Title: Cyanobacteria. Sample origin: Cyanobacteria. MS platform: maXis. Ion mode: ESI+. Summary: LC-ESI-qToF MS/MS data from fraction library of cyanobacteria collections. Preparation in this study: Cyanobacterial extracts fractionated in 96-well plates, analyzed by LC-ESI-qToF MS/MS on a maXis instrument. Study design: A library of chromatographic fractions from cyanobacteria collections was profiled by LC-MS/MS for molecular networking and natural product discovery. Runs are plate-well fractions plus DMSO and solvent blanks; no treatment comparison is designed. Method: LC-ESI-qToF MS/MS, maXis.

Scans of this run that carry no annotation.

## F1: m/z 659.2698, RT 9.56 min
158.9665/265,
252.8821/291,
280.7940/324,
301.1408/291,
305.3414/344,
335.1815/265,
374.8807/331,
424.8239/271,
447.3492/337,
484.3372/318,
485.2750/298,
500.2120/337,
500.4480/278,
503.4981/298,
512.1986/278,
515.3484/291,
521.1972/265,
530.2290/318,
533.2995/271,
557.6325/291,
558.4365/298,
568.2528/291,
569.2628/489,
570.2623/271,
585.1629/344,
585.2513/417,
586.2523/999,
587.2648/397,
599.2575/952,
600.2703/595,
613.2457/569,
615.2502/278,
621.4077/291,
627.2553/456,
628.2755/311,
641.2749/569

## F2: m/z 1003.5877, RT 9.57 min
178.8816/32,
200.0280/39,
203.0627/26,
229.2038/27,
252.8695/26,
318.0540/35,
321.8813/29,
381.0369/34,
437.8652/26,
499.1754/31,
508.0234/29,
537.2320/28,
543.4083/27,
554.2208/28,
557.8628/27,
562.2905/29,
569.2476/48,
572.2166/28,
585.2562/34,
586.2484/27,
610.2650/30,
627.2650/41,
633.0967/31,
638.3006/28,
641.2607/34,
659.2823/999,
659.6152/29,
660.2845/432,
660.8221/30,
661.2883/162,
702.8724/30,
704.2504/29,
753.5121/28,
764.8308/27,
806.8004/36,
954.8521/27

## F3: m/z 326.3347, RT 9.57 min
100.0711/214,
116.1071/228,
126.0971/187,
128.1076/187,
150.1340/187,
158.1544/173,
198.1801/160,
206.2088/274,
208.9674/169,
218.1022/205,
223.0564/160,
256.1622/237,
256.2645/999,
257.2693/173,
258.2690/192,
267.1562/237,
271.8872/192,
281.6919/178,
286.3105/182,
293.9927/178,
311.0648/187,
324.6725/169

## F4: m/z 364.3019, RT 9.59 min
107.0868/614,
142.1513/722,
158.9674/505,
192.1466/746,
226.9525/999,
227.9490/433,
249.2617/494,
296.2802/481,
298.8517/590,
306.3160/469,
314.7297/494,
331.9971/638,
339.2604/457,
345.2741/541,
348.3275/517,
361.2419/469,
361.3298/638,
362.1390/746,
362.1950/505,
362.3284/650

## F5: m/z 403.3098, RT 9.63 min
130.0751/101,
146.1059/94,
149.0937/167,
163.1083/123,
163.9894/103,
165.0898/90,
167.9819/99,
176.1144/88,
177.1054/108,
177.1271/81,
184.0752/96,
189.1650/99,
195.1102/81,
198.0122/129,
207.0988/86,
218.9410/96,
231.1781/200,
244.2161/86,
260.2072/208,
261.2144/112,
270.1742/83,
272.2063/83,
273.1816/349,
275.2027/158,
276.2107/84,
289.2089/101,
292.1906/97,
301.2144/999,
302.2175/378,
309.2704/84,
336.8602/83,
362.8177/90,
385.3028/154,
386.3041/209,
401.2207/151,
401.3392/129

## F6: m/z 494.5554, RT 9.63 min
207.0072/406,
226.9524/927,
242.2796/500,
251.1289/416,
256.2581/396,
271.3137/343,
288.9342/385,
310.8054/406,
349.0266/448,
362.9391/416,
379.3453/458,
381.2857/375,
424.8972/333,
429.3654/375,
436.0684/375,
449.3769/375,
451.2517/999,
451.3156/375,
455.3796/521,
469.4775/385,
471.7789/364,
491.3958/562,
492.5478/271

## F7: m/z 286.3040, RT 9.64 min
50.9933/828,
156.8881/605,
157.0951/526,
166.9079/526,
215.0387/578,
220.8653/565,
220.9298/683,
245.8798/434,
267.2607/578,
268.2996/539,
269.1969/552,
284.2976/999

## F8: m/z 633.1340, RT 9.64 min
102.8679/280,
158.9650/264,
174.0645/191,
185.0513/208,
226.9509/570,
244.1725/225,
249.1834/259,
347.2070/200,
362.9188/315,
375.2781/187,
387.1849/191,
393.3106/200,
413.2982/208,
423.0336/234,
430.9100/400,
471.3596/187,
476.2161/247,
486.1265/221,
486.2149/251,
511.3427/425,
512.3344/191,
517.2186/196,
545.2509/438,
558.2913/204,
558.6252/230,
559.2712/999,
560.2703/310,
563.3488/191,
565.2714/259,
569.2787/247,
576.2809/268,
587.2605/264,
590.3652/208,
628.1942/217,
631.3792/497,
631.4543/255

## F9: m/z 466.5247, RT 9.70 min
130.9846/513,
138.1296/736,
158.9691/539,
158.9917/526,
227.0666/868,
230.0485/539,
242.2858/986,
243.2807/644,
244.9600/513,
256.0255/697,
277.8073/526,
294.0203/762,
294.2797/487,
311.1177/592,
319.8387/513,
324.2354/513,
324.7230/749,
331.0697/644,
350.0349/684,
365.2708/526,
367.3201/539,
368.3266/907,
369.1879/605,
371.8697/565,
377.1813/552,
397.1922/789,
398.2352/999,
399.2337/605,
400.8141/605,
400.9735/671,
417.3421/671,
418.4122/736,
429.2764/513,
432.1164/657,
462.1619/500,
464.1361/697

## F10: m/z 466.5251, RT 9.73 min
170.9951/473,
179.1478/408,
184.8887/483,
209.0681/451,
215.2545/483,
239.1537/451,
242.2859/451,
245.2868/419,
267.1041/408,
270.3192/516,
321.1674/440,
332.8062/419,
337.1959/451,
353.1619/451,
365.2362/408,
367.3169/526,
373.1408/408,
382.2408/440,
389.3334/473,
397.2255/440,
399.1841/430,
399.2459/440,
400.8096/999,
406.3273/537,
423.3346/580,
426.2567/430,
440.4135/419,
441.3245/419,
447.3112/430,
456.1990/483,
461.3060/419,
463.4373/537

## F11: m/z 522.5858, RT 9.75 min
101.0990/341,
219.1351/341,
249.1139/309,
270.3065/430,
272.3208/366,
320.8623/617,
321.8669/382,
388.8427/374,
394.1631/284,
414.1964/284,
445.1669/374,
479.3085/341,
481.3849/325,
488.8305/357,
489.3389/374,
489.8189/292,
493.7693/309,
520.4921/309,
520.5754/999,
520.6118/390

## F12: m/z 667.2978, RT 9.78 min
106.0779/309,
159.1170/286,
195.0682/314,
226.9505/477,
235.1219/325,
310.0406/337,
367.3145/516,
407.2346/314,
422.2442/976,
438.1400/286,
465.2240/999,
466.2261/746,
467.2285/399,
467.7922/298,
474.2500/292,
493.2227/415,
503.2440/786,
521.2930/454,
522.2966/303,
549.2881/707,
550.2882/589,
551.2722/567,
566.2863/870,
567.2860/365,
568.2900/399,
575.2562/746,
575.3250/348,
593.2855/662,
594.2590/286,
594.3211/303,
621.3000/460,
624.3213/298,
631.2183/376,
649.3013/729,
650.3149/572,
651.2123/421

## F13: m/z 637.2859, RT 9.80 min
158.9682/931,
165.1230/225,
182.1146/250,
184.8886/210,
200.9525/255,
220.9304/230,
226.9532/862,
294.9369/357,
304.9001/216,
319.1485/240,
362.9268/842,
363.8609/210,
398.8917/240,
403.3523/225,
423.2474/216,
424.8899/245,
430.9185/999,
432.1949/220,
450.2843/216,
485.7139/225,
495.2924/230,
502.2444/250,
502.9092/255,
545.2535/264,
559.2607/475,
560.2678/313,
591.2696/220,
598.1766/216,
618.3953/255,
619.2861/504,
619.3904/240,
633.4401/308,
634.1443/245,
634.4225/480,
635.1455/396,
635.5028/333

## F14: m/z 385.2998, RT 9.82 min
99.9178/511,
109.0961/547,
151.1429/606,
184.1264/464,
184.8894/511,
194.1215/464,
196.1149/642,
198.8644/535,
199.1732/821,
215.0590/642,
233.2776/428,
243.2123/535,
246.2137/702,
252.8949/488,
256.1081/523,
273.7714/476,
281.7421/511,
286.3072/488,
294.1703/511,
295.2329/416,
299.2752/452,
301.2825/678,
314.8499/416,
321.2389/416,
338.3410/428,
338.8611/440,
345.8173/488,
369.1533/416,
369.3177/571,
371.1943/547,
382.2345/535,
383.2002/500,
383.2693/773,
383.3013/773,
383.3127/761,
383.3697/999

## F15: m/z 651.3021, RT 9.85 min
263.1258/179,
282.0059/115,
286.3037/110,
330.2477/113,
407.9175/136,
445.8937/124,
447.8942/138,
458.2567/113,
476.2182/129,
477.2236/154,
485.2431/246,
487.2459/156,
497.2390/115,
499.2083/119,
503.2567/179,
504.2546/163,
511.3280/195,
512.2713/131,
514.2390/156,
514.7925/149,
518.3798/119,
549.2830/200,
550.2885/142,
559.2695/999,
560.2739/411,
565.2769/181,
565.8875/129,
579.2964/204,
587.2527/177,
591.2626/172,
604.8976/140,
605.2718/145,
611.0167/122,
633.3071/278,
634.6470/280,
647.4545/202

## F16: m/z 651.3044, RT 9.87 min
379.9455/50,
422.2450/88,
460.2185/66,
473.2292/179,
474.2327/53,
477.2217/74,
485.2300/77,
486.2005/104,
487.1958/50,
487.2468/83,
499.2019/50,
503.2435/151,
504.2539/106,
515.2411/52,
517.2265/95,
531.2423/57,
532.2897/51,
533.2487/50,
549.2859/191,
550.2895/79,
551.2818/86,
559.2692/999,
560.2723/407,
561.2797/132,
577.2819/106,
578.2927/110,
579.2892/122,
580.2952/119,
587.2640/301,
588.2662/109,
589.2699/64,
605.2768/90,
633.3069/468,
634.3098/252,
634.6482/65,
635.3067/95

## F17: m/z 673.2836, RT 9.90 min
123.9097/162,
142.0185/206,
146.9177/177,
200.9496/280,
210.1401/173,
226.9465/299,
252.8790/192,
330.2515/173,
330.9210/162,
391.3076/188,
500.2122/181,
511.3434/306,
524.8578/162,
537.2207/383,
539.2592/203,
541.4568/166,
542.2676/225,
555.2439/280,
555.2992/162,
583.2570/343,
599.2627/999,
600.2747/966,
601.2791/184,
606.3136/170,
608.8205/173,
609.2345/321,
612.4453/199,
617.1780/188,
622.8475/173,
627.2693/350,
628.2595/221,
629.3061/339,
634.2990/170,
640.9586/206,
654.5888/192,
671.5017/166

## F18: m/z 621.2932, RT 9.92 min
135.0777/73,
149.0583/70,
329.2365/75,
362.9393/89,
376.9034/70,
400.6790/79,
433.2486/132,
434.2428/108,
442.2500/86,
459.2238/113,
461.2337/203,
462.2274/159,
473.1896/70,
473.2388/97,
479.2112/90,
504.3390/111,
516.2509/114,
533.2618/217,
534.2540/86,
557.2623/79,
561.2851/999,
562.2859/533,
563.2571/111,
563.2906/111,
564.3044/95,
568.0641/86,
580.3593/70,
589.2751/103,
590.2931/90,
592.2853/87,
593.2759/119,
593.3319/90,
594.2695/176,
594.3007/128,
596.2997/70,
619.4126/84

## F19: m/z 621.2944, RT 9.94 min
226.9539/46,
432.1910/33,
446.2056/50,
447.2161/73,
448.2224/30,
459.2190/89,
460.2273/118,
461.2303/151,
462.2325/112,
473.2351/75,
474.2326/45,
487.2490/46,
489.2641/31,
492.2495/68,
505.2230/43,
506.2512/42,
515.2429/34,
533.2554/150,
534.2557/40,
561.2863/999,
562.2886/393,
563.2878/77,
564.2952/42,
565.2775/38,
575.2596/41,
590.2900/29,
592.2660/35,
593.2757/150,
594.2836/92,
595.2819/34,
619.4388/37

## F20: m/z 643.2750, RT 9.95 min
148.1169/383,
207.2164/374,
235.1299/333,
260.2371/300,
262.9056/383,
263.1186/416,
268.9293/325,
291.2524/416,
301.1931/400,
302.2233/441,
305.1646/291,
319.1516/999,
347.7896/308,
357.2100/374,
360.0972/358,
374.8813/358,
402.8771/333,
444.7774/366,
451.3200/308,
458.8266/325,
504.2406/291,
509.4428/366,
511.2053/458,
521.3397/400,
539.2471/500,
552.3257/358,
578.7349/291,
584.3264/325,
587.3373/300,
594.8327/333,
595.4736/374,
599.4141/333,
613.4316/308,
639.6600/408,
640.6118/300,
641.3575/366

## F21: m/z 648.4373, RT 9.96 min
106.9511/143,
158.9617/172,
166.0964/122,
191.1021/116,
226.9537/222,
266.2835/188,
307.1466/116,
319.1534/233,
319.2270/145,
423.3368/161,
459.2010/119,
461.2308/140,
473.2356/137,
474.2465/132,
485.2260/156,
490.1900/119,
499.2132/153,
500.2097/116,
527.3237/166,
531.2331/135,
541.2585/137,
549.2767/238,
552.5549/137,
559.2684/999,
560.2780/217,
561.2761/119,
582.2690/148,
587.2627/272,
588.2643/291,
588.3458/114,
605.2789/188,
615.3901/127,
633.3124/222,
634.3032/169,
634.6583/177,
645.2801/130

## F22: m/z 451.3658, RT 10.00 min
125.1334/467,
256.2675/357,
282.2769/449,
301.1271/376,
301.1996/357,
303.1648/568,
313.2627/330,
339.3412/376,
339.3779/412,
343.9065/486,
349.2569/339,
394.8670/367,
413.2623/797,
413.3395/999,
414.2539/257,
414.3385/339,
431.3098/385,
431.3842/339,
433.4038/357,
448.3266/321,
449.2922/385,
449.3555/458

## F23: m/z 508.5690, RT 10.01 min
158.9645/318,
159.0619/290,
188.0988/492,
226.9541/999,
230.1631/297,
242.2758/347,
256.2706/268,
270.3104/340,
337.9531/318,
347.7892/290,
360.3243/579,
363.7887/297,
413.2668/275,
419.3407/275,
465.3334/398,
466.3601/326,
470.3228/318,
490.4009/376,
497.6959/326,
506.3830/253,
506.5784/434

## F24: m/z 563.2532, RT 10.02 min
112.0682/176,
158.9600/236,
158.9968/121,
173.0838/129,
226.9525/266,
238.0442/121,
283.2779/134,
288.9302/198,
294.9388/187,
362.9267/261,
394.2387/132,
404.3844/123,
405.2053/126,
409.4109/129,
430.9148/634,
431.1943/121,
432.2323/132,
453.2161/121,
453.8052/123,
460.2343/145,
463.1745/165,
475.2232/189,
488.2292/206,
492.2236/236,
493.2180/368,
503.2418/648,
504.2503/999,
506.2496/126,
507.2796/291,
523.8601/170,
532.2159/132,
532.2493/140,
532.8544/159,
535.2513/154,
561.3570/123,
561.4324/151

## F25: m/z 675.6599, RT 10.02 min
111.0808/102,
122.0689/73,
137.1396/93,
153.1340/68,
181.1570/88,
205.1969/69,
235.1389/88,
265.9283/71,
277.1841/69,
278.2421/71,
282.2720/73,
303.3027/140,
310.8370/69,
321.3156/91,
322.3138/127,
336.9369/142,
338.3426/999,
339.0336/80,
339.3445/349,
340.3566/73,
341.2048/80,
360.3128/113,
373.9068/73,
458.3490/78,
459.2656/71,
481.8180/108,
537.4156/75,
540.9064/78,
592.2625/71,
607.2518/100,
609.2532/100,
609.3220/71,
610.2597/71,
673.2936/122,
673.4589/105,
673.5996/81

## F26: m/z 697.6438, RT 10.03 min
105.0699/70,
184.8849/79,
216.9752/91,
226.9551/58,
252.8729/61,
254.8676/70,
263.2702/63,
276.1379/61,
278.2122/65,
288.9201/93,
290.9195/74,
301.2068/82,
305.1679/74,
317.0081/63,
339.3452/82,
358.8480/65,
359.0969/72,
360.3234/999,
361.3275/451,
362.3239/111,
401.2282/58,
413.3509/67,
430.9129/46,
481.1454/102,
483.1558/72,
491.0097/68,
498.9055/79,
562.8576/67,
589.4468/72,
590.2589/63,
613.2588/67,
634.8665/79,
646.7872/63,
652.9061/72,
677.3900/77,
693.6380/70

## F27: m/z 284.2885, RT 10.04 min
91.0536/523,
99.0464/418,
117.9611/430,
172.9320/442,
182.1871/453,
192.7846/418,
202.0318/442,
210.2268/523,
218.9174/430,
220.8742/465,
230.8583/511,
239.9210/407,
245.8985/430,
259.1720/685,
261.0852/476,
266.2920/999,
267.8987/418,
268.2931/569

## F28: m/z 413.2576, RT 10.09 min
116.9666/286,
135.0821/335,
164.1218/342,
177.1317/321,
208.9156/328,
214.0823/308,
216.9247/231,
226.9435/272,
271.2054/252,
279.1356/315,
284.1660/356,
301.1371/300,
326.2524/252,
338.3336/279,
344.8630/377,
348.7772/252,
350.9550/279,
359.2474/286,
367.2589/265,
369.7691/272,
371.1635/503,
373.3063/335,
381.3089/245,
388.8507/259,
389.1608/321,
392.3634/328,
400.3039/384,
404.4040/252,
410.4721/999,
410.8373/328,
411.3212/608,
411.4770/636

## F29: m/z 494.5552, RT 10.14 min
93.9324/555,
158.9649/999,
171.9179/641,
186.0490/604,
226.9479/580,
238.1148/444,
240.8962/530,
242.2883/469,
243.2852/543,
270.3145/481,
288.9174/444,
294.9510/703,
304.8654/432,
360.3123/457,
362.9352/629,
367.2401/444,
395.0966/629,
413.3184/580,
455.3667/457,
456.8502/432,
461.4434/555,
466.9322/506,
487.2947/333,
492.5448/925

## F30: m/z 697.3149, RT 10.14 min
108.0779/61,
141.0903/57,
149.0980/66,
209.1205/147,
226.9527/153,
239.1232/62,
239.1597/374,
274.8990/76,
360.3197/100,
362.9271/74,
381.2898/56,
384.7643/55,
401.2332/272,
402.2308/115,
412.7197/64,
424.1190/55,
433.9636/87,
481.1550/999,
482.1583/161,
483.1501/686,
484.1535/145,
485.1718/118,
499.1664/174,
500.1667/92,
501.1648/168,
512.3441/98,
572.8744/57,
592.2576/80,
593.2841/92,
607.2563/81,
607.6379/61,
608.2532/158,
608.4477/57,
609.2698/150,
610.2678/109,
611.2856/186

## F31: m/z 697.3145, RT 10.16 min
88.9650/42,
195.0932/61,
226.9537/38,
233.1165/37,
239.1599/160,
240.1748/39,
287.9158/34,
319.1877/64,
323.2574/41,
360.0324/48,
399.8619/34,
401.2260/182,
402.2324/59,
419.2427/55,
467.6717/36,
481.1550/999,
482.1593/222,
483.1534/679,
484.1545/252,
485.1575/58,
495.6641/37,
499.1650/103,
500.1735/64,
528.3424/34,
591.2677/95,
592.2661/58,
593.2711/103,
594.2745/35,
607.2692/108,
608.2666/76,
609.2607/144,
610.2705/70,
611.2737/73,
642.2621/43,
694.9324/43,
695.3312/34

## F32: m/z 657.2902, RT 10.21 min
141.8526/404,
153.1659/404,
159.0042/464,
185.0702/434,
185.8915/374,
191.0639/505,
200.9553/444,
226.9406/555,
226.9616/374,
248.9446/454,
252.8785/404,
285.3114/434,
301.1513/384,
322.8642/404,
357.1457/494,
357.2021/464,
388.8470/394,
395.3062/475,
424.3074/374,
456.8404/999,
495.5714/414,
505.2640/394,
511.2093/444,
526.4323/494,
539.2534/636,
540.2463/475,
545.7495/394,
558.2299/404,
562.9800/656,
575.2523/384,
587.3029/404,
602.6633/384,
614.8860/394,
653.9538/585,
655.3237/485,
655.4521/424

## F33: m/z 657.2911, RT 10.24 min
127.1476/324,
176.0342/352,
182.8944/389,
205.0844/416,
216.1053/324,
222.9110/398,
226.9497/851,
227.0607/389,
252.8796/324,
280.9945/407,
301.1446/333,
314.8462/333,
331.1675/342,
382.8343/342,
383.0680/407,
424.9105/472,
451.1675/435,
456.8321/851,
465.2178/425,
470.2411/509,
496.0636/379,
498.3447/342,
524.8421/527,
537.2305/546,
539.2386/805,
541.2072/398,
582.8068/342,
585.2854/999,
586.2794/379,
588.2924/407,
592.8111/629,
618.9944/333,
635.6289/453,
653.6592/565,
654.6660/389,
655.4666/361

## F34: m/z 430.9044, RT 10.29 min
73.0569/71,
95.0795/51,
132.0894/58,
133.1025/45,
135.1134/47,
137.1349/47,
143.0856/42,
147.0819/49,
158.9617/47,
163.1062/43,
184.8901/79,
197.1281/45,
201.1670/51,
210.1345/43,
211.1570/46,
219.0882/46,
219.1383/43,
221.1286/46,
226.9495/402,
227.9574/65,
243.2062/43,
257.1956/55,
288.8151/44,
294.9412/53,
303.2897/58,
304.0077/49,
316.2431/46,
320.8607/53,
324.2892/54,
331.2964/49,
361.2385/44,
411.3608/74,
420.7727/49,
428.3210/54,
429.2498/60,
429.3692/999

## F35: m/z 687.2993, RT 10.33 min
121.1033/313,
158.9667/340,
159.1173/265,
172.8352/279,
226.9528/890,
243.1691/326,
265.1662/333,
289.2613/313,
305.1750/299,
314.2608/319,
320.1700/306,
362.9165/306,
371.2063/272,
401.2368/299,
430.9232/333,
445.2224/415,
470.8285/285,
485.2188/319,
509.2006/292,
536.9422/285,
541.2183/482,
551.7505/285,
553.7813/285,
555.2480/489,
556.2419/999,
583.2695/469,
600.2720/367,
611.2693/272,
624.8716/285,
655.2662/415,
656.3010/544,
657.2888/550,
658.3068/346,
672.4936/306,
683.6415/401,
685.4388/829

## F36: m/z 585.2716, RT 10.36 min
109.0588/494,
159.1147/602,
175.1428/421,
181.1195/445,
183.1367/578,
226.9505/421,
242.9229/289,
255.2363/590,
293.2155/433,
314.8396/506,
379.9184/674,
399.1547/349,
491.1420/662,
497.8339/566,
539.2401/590,
547.6904/445,
549.8538/470,
567.4519/457,
569.2819/373,
571.5414/457,
582.3879/409,
582.6242/626,
582.8962/999,
583.2723/433,
583.4338/915,
583.4700/457,
583.6864/457

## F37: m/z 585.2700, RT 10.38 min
142.1633/812,
165.0922/609,
200.9581/643,
206.1488/609,
226.9467/542,
243.9454/592,
244.1164/779,
250.1708/609,
265.1659/626,
280.8909/626,
311.9185/796,
352.8331/626,
360.9131/626,
379.9112/626,
404.7604/609,
418.8681/779,
449.8197/660,
452.9827/592,
470.7804/626,
477.3935/626,
481.7128/609,
485.1743/999,
487.3600/847,
493.3849/660,
495.7486/711,
538.2291/559,
538.7464/609,
562.3851/931,
582.4100/677,
582.9013/576,
583.2559/559,
583.3452/609

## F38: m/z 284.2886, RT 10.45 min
51.9385/500,
125.8715/548,
127.8600/561,
135.0475/548,
184.2345/621,
191.1905/646,
196.0983/488,
202.8632/463,
216.1111/488,
219.0440/633,
219.0970/548,
221.9165/524,
225.0138/475,
240.9146/512,
243.8867/378,
244.8851/427,
246.1357/670,
259.1527/621,
260.8504/439,
261.8951/329,
263.1280/451,
266.2925/597,
268.3009/999,
282.1078/610,
282.1399/610

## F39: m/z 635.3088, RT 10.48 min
158.9656/245,
200.7917/162,
207.9187/150,
225.1362/137,
226.9520/811,
227.9430/150,
294.9363/267,
321.1697/344,
332.8320/169,
337.1779/140,
343.2278/169,
350.8285/150,
362.8062/140,
362.9252/999,
385.1509/140,
430.9145/951,
431.9198/251,
442.4797/137,
448.2256/169,
461.3449/165,
488.2657/153,
498.4201/150,
498.9000/353,
512.3498/153,
524.8306/143,
552.8445/140,
561.2930/337,
562.2934/547,
563.3189/261,
619.4774/162,
632.3687/194,
632.4674/213,
632.5214/159,
633.0020/140,
633.1338/261,
633.4363/729

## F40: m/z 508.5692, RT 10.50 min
158.9651/282,
162.9969/229,
170.9693/259,
177.0682/253,
184.8872/259,
186.8888/265,
226.9519/999,
235.1327/241,
256.2986/288,
270.8714/288,
284.3272/229,
306.8978/841,
308.8895/470,
312.3546/235,
339.8292/265,
358.9572/265,
374.9041/253,
393.8870/235,
438.3655/247,
438.7323/229,
438.9491/323,
441.2994/265,
442.2914/253,
446.7965/253,
457.4034/259,
460.2897/306,
471.8029/317,
475.7991/276,
480.7175/312,
484.5916/253,
488.2834/229,
489.3879/241,
492.5482/335,
506.5677/247
